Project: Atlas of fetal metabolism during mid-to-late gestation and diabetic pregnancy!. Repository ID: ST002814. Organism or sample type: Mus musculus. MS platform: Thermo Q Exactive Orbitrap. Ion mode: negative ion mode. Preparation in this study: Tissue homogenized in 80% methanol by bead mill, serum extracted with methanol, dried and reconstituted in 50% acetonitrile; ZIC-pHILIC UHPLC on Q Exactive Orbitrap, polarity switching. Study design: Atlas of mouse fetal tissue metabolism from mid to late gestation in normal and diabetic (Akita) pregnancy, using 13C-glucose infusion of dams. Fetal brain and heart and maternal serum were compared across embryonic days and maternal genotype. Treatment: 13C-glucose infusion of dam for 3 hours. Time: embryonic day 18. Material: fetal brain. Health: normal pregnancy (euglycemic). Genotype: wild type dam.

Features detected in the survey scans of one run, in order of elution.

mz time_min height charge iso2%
255.820 6.50 4.1e4 - -
282.117 6.50 3.9e4 - -
333.066 6.50 3.6e4 - -
226.952 6.50 3.2e4 - -
192.986 6.50 3.2e4 - -
246.945 6.50 3.0e4 - -
138.873 6.50 2.6e4 - -
211.081 6.50 2.6e4 - -
339.000 6.50 2.4e4 - -
353.087 6.50 2.1e4 - -
224.938 6.50 2.0e4 - -
337.001 6.50 1.9e4 - -
292.002 6.50 1.8e4 - -
96.970 6.50 1.7e4 - -
263.988 6.50 1.3e4 - -
164.834 6.55 1.9e5 - -
293.052 6.55 1.1e5 - -
254.880 6.55 7.3e4 - -
218.041 6.55 6.9e4 - -
252.882 6.55 6.7e4 - -
239.113 6.55 5.6e4 - -
272.052 6.55 4.0e4 - -
295.049 6.55 3.8e4 - -
268.928 6.55 3.4e4 - -
219.035 6.55 3.3e4 - -
96.971 6.55 3.0e4 - -
270.926 6.55 2.8e4 - -
74.960 6.55 2.8e4 - -
223.048 6.55 2.6e4 - -
290.952 6.55 2.5e4 - -
288.954 6.55 2.2e4 - -
220.038 6.55 2.2e4 - -
378.094 6.55 1.9e4 - -
328.112 6.55 1.7e4 - -
449.101 6.55 1.6e4 - -
122.031 6.55 1.6e4 - -
274.049 6.55 1.4e4 - -
92.926 6.60 1.6e5 - -
165.032 6.60 1.2e5 - -
94.923 6.60 1.2e5 - -
221.051 6.60 7.5e4 - -
132.866 6.60 7.0e4 - -
196.063 6.60 6.0e4 - -
330.916 6.60 5.4e4 - -
312.906 6.60 5.4e4 - -
218.939 6.60 4.6e4 - -
134.863 6.60 4.6e4 - -
306.010 6.60 4.5e4 - -
190.049 6.60 4.0e4 - -
150.884 6.60 3.5e4 - -
152.881 6.60 3.1e4 - -
314.903 6.60 2.8e4 - -
220.935 6.60 2.7e4 - -
188.065 6.60 2.5e4 - -
182.995 6.60 2.4e4 - -
283.028 6.60 2.4e4 - -
170.831 6.60 2.4e4 - -
118.021 6.60 2.1e4 - -
304.013 6.66 6.7e4 - -
227.034 6.66 5.4e4 - -
183.028 6.66 4.1e4 - -
369.082 6.66 3.6e4 - -
180.989 6.66 2.9e4 - -
184.988 6.66 2.9e4 - -
327.084 6.66 2.7e4 - -
226.936 6.66 2.1e4 - -
326.062 6.71 1.5e5 - -
348.084 6.71 1.2e5 - -
260.996 6.71 9.7e4 - -
262.994 6.71 9.5e4 - -
305.042 6.71 8.3e4 - -
226.983 6.71 7.6e4 - -
245.005 6.71 7.2e4 - -
286.910 6.71 6.9e4 - -
418.109 6.71 6.3e4 - -
372.968 6.71 6.0e4 - -
209.932 6.71 5.0e4 - -
325.092 6.71 4.1e4 - -
364.982 6.71 3.6e4 - -
288.907 6.71 3.6e4 - -
290.989 6.71 3.2e4 - -
358.123 6.71 3.1e4 - -
355.102 6.71 3.1e4 - -
246.959 6.71 3.0e4 - -
269.012 6.71 3.0e4 - -
174.976 6.71 2.9e4 - -
280.101 6.71 2.9e4 - -
208.044 6.71 2.8e4 - -
390.979 6.71 2.6e4 - -
191.048 6.71 2.4e4 - -
185.010 6.76 2.1e5 - -
210.929 6.76 1.9e5 - -
223.066 6.76 1.8e5 - -
344.072 6.76 1.7e5 - -
381.028 6.76 1.6e5 - -
144.004 6.76 1.3e5 - -
244.021 6.76 1.3e5 - -
178.004 6.76 1.1e5 - -
311.106 6.76 1.0e5 - -
366.054 6.76 1.0e5 - -
187.090 6.76 9.3e4 - -
225.063 6.76 8.7e4 - -
292.014 6.76 8.3e4 - -
131.044 6.76 6.2e4 - -
220.056 6.76 6.0e4 - -
300.000 6.76 5.9e4 - -
346.069 6.76 5.4e4 - -
381.081 6.76 5.0e4 - -
285.043 6.76 4.9e4 - -
363.020 6.76 4.8e4 - -
500.122 6.76 4.5e4 - -
132.064 6.76 4.4e4 - -
171.075 6.76 4.4e4 - -
371.134 6.76 4.0e4 - -
373.096 6.76 3.6e4 - -
246.018 6.76 3.6e4 - -
298.112 6.76 3.5e4 - -
288.990 6.76 3.4e4 - -
184.080 6.76 3.1e4 - -
238.959 6.76 3.1e4 - -
379.012 6.76 2.9e4 - -
228.954 6.76 2.7e4 - -
195.008 6.81 2.0e5 - -
300.127 6.81 1.8e5 - -
87.007 6.81 1.8e5 - -
247.038 6.81 1.7e5 - -
300.118 6.81 1.4e5 - -
288.118 6.81 1.4e5 1 -
276.093 6.81 1.2e5 - -
256.047 6.81 1.2e5 - -
72.007 6.81 1.1e5 - -
114.029 6.81 9.8e4 - -
319.001 6.81 7.7e4 - -
274.175 6.81 6.9e4 - -
308.114 6.81 6.8e4 - -
158.041 6.81 6.8e4 - -
214.994 6.81 6.6e4 - -
395.009 6.81 6.5e4 - -
134.892 6.81 6.4e4 - -
320.999 6.81 6.4e4 - -
226.985 6.81 6.3e4 - -
247.048 6.81 6.2e4 - -
249.055 6.81 5.3e4 - -
344.107 6.81 5.2e4 - -
130.012 6.81 5.2e4 - -
97.002 6.81 4.8e4 - -
228.062 6.81 4.7e4 - -
88.002 6.81 4.3e4 - -
349.061 6.81 4.2e4 - -
368.122 6.81 4.1e4 - -
134.044 6.81 4.1e4 - -
191.037 6.81 3.9e4 - -
318.010 6.81 3.9e4 - -
140.031 6.81 3.4e4 - -
321.045 6.81 3.3e4 - -
216.991 6.81 2.8e4 - -
229.081 6.81 2.5e4 - -
250.048 6.81 2.1e4 - -
202.081 6.81 2.1e4 - -
401.054 6.87 1.9e5 1 -
299.022 6.87 1.9e5 - -
391.106 6.87 1.6e5 - -
322.092 6.87 1.4e5 - -
74.023 6.87 1.3e5 - -
118.062 6.87 9.7e4 - -
146.044 6.87 9.1e4 - -
376.999 6.87 8.9e4 - -
118.053 6.87 8.2e4 - -
405.122 6.87 7.9e4 - -
384.116 6.87 7.9e4 - -
201.069 6.87 7.0e4 - -
210.031 6.87 6.9e4 - -
209.064 6.87 6.8e4 - -
405.085 6.87 6.8e4 - -
177.038 6.87 6.6e4 - -
198.059 6.87 6.3e4 - -
328.122 6.87 6.2e4 - -
377.127 6.87 6.0e4 - -
118.052 6.87 5.9e4 - -
227.029 6.87 5.7e4 - -
119.046 6.87 4.4e4 - -
321.095 6.87 4.3e4 - -
179.017 6.87 4.2e4 - -
429.137 6.87 4.2e4 - -
429.085 6.87 4.0e4 - -
386.091 6.87 3.8e4 - -
375.111 6.87 3.7e4 - -
383.097 6.87 3.4e4 - -
337.039 6.87 2.9e4 - -
118.057 6.87 2.9e4 - -
187.070 6.87 2.8e4 - -
401.090 6.87 2.8e4 - -
429.149 6.87 2.5e4 - -
186.086 6.87 2.2e4 - -
399.092 6.92 1.8e5 - -
431.100 6.92 1.8e5 - -
443.118 6.92 1.8e5 - -
297.970 6.92 1.2e5 - -
449.111 6.92 1.0e5 - -
195.042 6.92 9.8e4 - -
